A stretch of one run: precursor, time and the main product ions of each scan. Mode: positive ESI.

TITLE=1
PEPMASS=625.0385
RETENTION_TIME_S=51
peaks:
289.943 / 44
331.957 / 28
351.963 / 25
393.969 / 52
413.977 / 31
415.976 / 39
455.989 / 33
475.992 / 48
477.990 / 111
540.005 / 186
541.006 / 46
558.017 / 56
622.028 / 999
623.031 / 407

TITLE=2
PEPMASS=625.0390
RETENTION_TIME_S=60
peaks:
331.955 / 33
351.958 / 22
393.973 / 50
413.977 / 41
415.972 / 32
455.986 / 42
475.993 / 55
477.989 / 72
540.005 / 209
541.007 / 51
558.017 / 62
559.017 / 21
622.029 / 999
623.031 / 368

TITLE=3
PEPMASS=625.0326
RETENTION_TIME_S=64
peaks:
289.943 / 22
331.955 / 27
373.965 / 23
393.971 / 41
413.979 / 31
415.972 / 23
455.988 / 57
475.991 / 34
477.991 / 63
540.006 / 171
541.007 / 53
558.017 / 46
622.028 / 999
623.032 / 331

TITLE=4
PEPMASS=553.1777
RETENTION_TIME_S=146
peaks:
92.072 / 101
121.066 / 108
181.053 / 204
265.145 / 214
267.153 / 123
271.033 / 133
281.136 / 452
283.150 / 999
284.155 / 314
309.126 / 135
311.146 / 135
353.193 / 157
363.017 / 103
424.337 / 106

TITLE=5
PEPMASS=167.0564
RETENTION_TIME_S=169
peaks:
98.041 / 407
115.004 / 569
120.072 / 395
120.979 / 349
124.090 / 430
133.012 / 999
134.953 / 407
150.044 / 302
151.024 / 976
151.081 / 558
153.004 / 558
157.003 / 314

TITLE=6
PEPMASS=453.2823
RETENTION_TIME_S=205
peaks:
109.101 / 40
115.033 / 42
144.088 / 40
149.061 / 39
158.058 / 39
163.115 / 41
251.126 / 66
255.064 / 40
279.114 / 52
319.085 / 50
434.262 / 43
435.266 / 54
451.261 / 161
453.282 / 999

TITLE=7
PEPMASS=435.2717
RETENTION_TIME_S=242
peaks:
123.040 / 142
151.081 / 95
229.125 / 137
251.123 / 101
263.129 / 130
293.177 / 95
319.148 / 198
336.184 / 97
377.239 / 164
417.263 / 124
419.207 / 101
433.230 / 153
433.252 / 223
435.270 / 999

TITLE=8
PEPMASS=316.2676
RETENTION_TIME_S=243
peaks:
95.086 / 30
137.131 / 31
155.143 / 139
212.201 / 999
213.204 / 150

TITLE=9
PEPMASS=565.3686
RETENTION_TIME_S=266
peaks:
123.080 / 88
209.114 / 95
225.089 / 88
251.128 / 88
275.064 / 88
303.115 / 101
336.092 / 85
367.157 / 85
393.200 / 97
447.259 / 95
451.284 / 85
507.337 / 97
563.351 / 558
565.368 / 999

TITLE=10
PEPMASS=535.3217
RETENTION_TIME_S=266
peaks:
191.105 / 125
267.155 / 93
293.175 / 125
297.198 / 96
333.169 / 107
335.183 / 109
377.194 / 162
378.239 / 98
421.221 / 118
477.281 / 107
517.261 / 98
533.231 / 175
533.300 / 360
535.324 / 999

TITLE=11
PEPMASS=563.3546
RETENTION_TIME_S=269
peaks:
109.070 / 108
177.131 / 110
251.127 / 159
252.134 / 103
307.187 / 100
319.067 / 157
321.137 / 144
325.082 / 100
342.810 / 100
361.231 / 103
543.328 / 134
549.308 / 118
561.335 / 247
563.352 / 999

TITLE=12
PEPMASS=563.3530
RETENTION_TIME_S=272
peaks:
123.042 / 105
123.078 / 169
153.088 / 105
211.170 / 122
251.128 / 147
307.134 / 117
355.183 / 111
363.203 / 139
381.194 / 111
503.293 / 122
505.281 / 117
561.289 / 175
561.334 / 450
563.353 / 999

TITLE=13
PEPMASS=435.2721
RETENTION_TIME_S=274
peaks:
124.086 / 70
125.096 / 123
161.102 / 73
189.114 / 80
215.127 / 76
219.103 / 78
227.128 / 96
229.142 / 70
233.121 / 70
263.081 / 113
293.222 / 70
433.216 / 93
433.254 / 131
435.271 / 999

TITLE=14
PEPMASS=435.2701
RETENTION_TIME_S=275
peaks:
125.094 / 73
171.097 / 74
187.108 / 76
189.113 / 112
227.126 / 61
229.147 / 98
245.136 / 67
267.123 / 64
302.184 / 60
335.184 / 63
418.260 / 60
433.212 / 76
433.254 / 238
435.271 / 999

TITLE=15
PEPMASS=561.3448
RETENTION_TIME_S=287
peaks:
135.080 / 274
157.091 / 336
189.113 / 388
209.115 / 228
217.145 / 336
227.127 / 409
237.116 / 212
245.142 / 228
339.184 / 223
339.232 / 254
341.205 / 264
379.217 / 233
413.160 / 264
561.349 / 999

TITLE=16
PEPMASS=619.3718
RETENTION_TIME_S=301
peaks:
125.990 / 83
331.953 / 206
351.960 / 82
353.955 / 81
393.973 / 241
413.979 / 125
415.974 / 124
455.987 / 133
475.996 / 154
477.989 / 482
540.007 / 999
541.007 / 116
558.014 / 314
619.381 / 120

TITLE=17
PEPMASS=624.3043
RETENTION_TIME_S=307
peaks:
331.954 / 30
351.961 / 31
393.972 / 41
413.977 / 32
415.973 / 24
455.984 / 61
475.992 / 28
477.988 / 59
540.005 / 173
541.011 / 31
558.017 / 61
622.028 / 999

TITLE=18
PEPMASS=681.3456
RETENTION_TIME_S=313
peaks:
125.097 / 110
151.113 / 110
185.118 / 110
211.095 / 112
249.144 / 141
267.122 / 160
269.114 / 107
409.206 / 107
437.210 / 118
438.215 / 105
493.241 / 282
494.239 / 105
679.398 / 241
681.345 / 999

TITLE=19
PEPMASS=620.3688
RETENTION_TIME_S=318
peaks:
267.941 / 104
289.943 / 121
291.944 / 110
331.952 / 158
351.960 / 99
393.972 / 291
413.975 / 184
415.972 / 176
455.986 / 206
475.996 / 268
477.989 / 395
540.006 / 999
541.004 / 118
558.015 / 369

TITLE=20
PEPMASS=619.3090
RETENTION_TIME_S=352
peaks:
289.944 / 58
331.954 / 75
373.969 / 51
393.973 / 79
413.979 / 81
415.975 / 55
455.987 / 161
475.993 / 106
477.989 / 172
499.362 / 121
540.006 / 303
541.009 / 72
558.017 / 201
619.309 / 999

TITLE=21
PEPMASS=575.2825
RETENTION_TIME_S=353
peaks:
105.058 / 57
165.118 / 58
179.148 / 53
199.148 / 51
205.119 / 61
219.141 / 51
279.208 / 57
361.205 / 51
455.336 / 155
487.763 / 51
495.327 / 130
572.402 / 60
573.345 / 60
575.283 / 999

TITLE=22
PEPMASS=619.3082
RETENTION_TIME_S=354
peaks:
289.944 / 93
331.954 / 84
393.971 / 167
413.976 / 152
415.974 / 85
455.986 / 89
457.985 / 70
475.995 / 187
477.989 / 282
478.997 / 62
540.006 / 643
541.006 / 64
558.015 / 180
619.309 / 999

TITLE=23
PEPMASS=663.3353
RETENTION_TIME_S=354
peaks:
125.099 / 31
153.103 / 30
227.131 / 30
231.099 / 32
351.216 / 34
369.171 / 27
429.295 / 32
543.382 / 67
544.391 / 38
562.402 / 25
563.402 / 26
661.384 / 33
661.421 / 33
663.334 / 999

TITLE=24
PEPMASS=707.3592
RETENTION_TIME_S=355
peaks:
145.103 / 54
184.076 / 78
224.142 / 45
227.121 / 60
341.259 / 46
482.412 / 42
483.297 / 44
509.325 / 42
587.411 / 67
606.420 / 60
607.443 / 58
691.418 / 45
705.415 / 62
707.362 / 999

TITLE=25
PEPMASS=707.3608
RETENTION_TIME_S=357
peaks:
111.044 / 45
155.106 / 65
163.074 / 50
184.072 / 68
337.197 / 58
420.257 / 56
455.199 / 49
587.411 / 66
605.422 / 46
606.436 / 59
607.424 / 121
704.440 / 60
705.422 / 81
707.361 / 999

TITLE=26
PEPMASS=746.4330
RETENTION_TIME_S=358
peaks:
113.093 / 81
173.114 / 78
184.077 / 89
192.157 / 63
227.128 / 81
239.131 / 75
335.264 / 66
401.234 / 61
488.370 / 61
649.450 / 999
650.455 / 545
651.458 / 106
661.345 / 63
743.426 / 70

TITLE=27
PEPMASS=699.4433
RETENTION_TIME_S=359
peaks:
134.094 / 118
191.116 / 70
227.126 / 172
511.328 / 71
517.064 / 75
600.462 / 149
605.422 / 999
606.426 / 92
663.425 / 73
681.450 / 71
696.411 / 98
697.344 / 83
697.416 / 138
699.442 / 846

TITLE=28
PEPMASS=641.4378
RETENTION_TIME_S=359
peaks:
123.105 / 81
133.042 / 82
155.142 / 79
190.103 / 81
223.129 / 105
227.179 / 77
229.159 / 82
265.196 / 81
307.211 / 130
495.308 / 88
561.397 / 999
562.400 / 251
563.403 / 127
639.379 / 92

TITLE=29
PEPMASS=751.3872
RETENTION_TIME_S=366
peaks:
97.103 / 78
177.139 / 78
209.129 / 84
227.126 / 153
425.209 / 73
429.319 / 111
471.202 / 80
483.151 / 82
548.277 / 78
562.332 / 76
575.290 / 82
651.453 / 157
749.430 / 84
751.390 / 999

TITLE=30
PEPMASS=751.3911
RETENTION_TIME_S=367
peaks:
163.111 / 70
172.107 / 56
175.148 / 57
196.122 / 57
207.072 / 63
213.115 / 81
347.171 / 81
437.216 / 93
649.458 / 65
651.460 / 135
748.425 / 59
749.353 / 70
749.449 / 156
751.388 / 999

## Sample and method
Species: Homo sapiens
Mass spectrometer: maXis
Material: hand skin swab
Treatment: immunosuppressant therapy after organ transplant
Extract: methanol 100%
Time: lab visit
Clinical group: transplant recipients, chronic illness
Method: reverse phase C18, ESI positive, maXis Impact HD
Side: Right
Project: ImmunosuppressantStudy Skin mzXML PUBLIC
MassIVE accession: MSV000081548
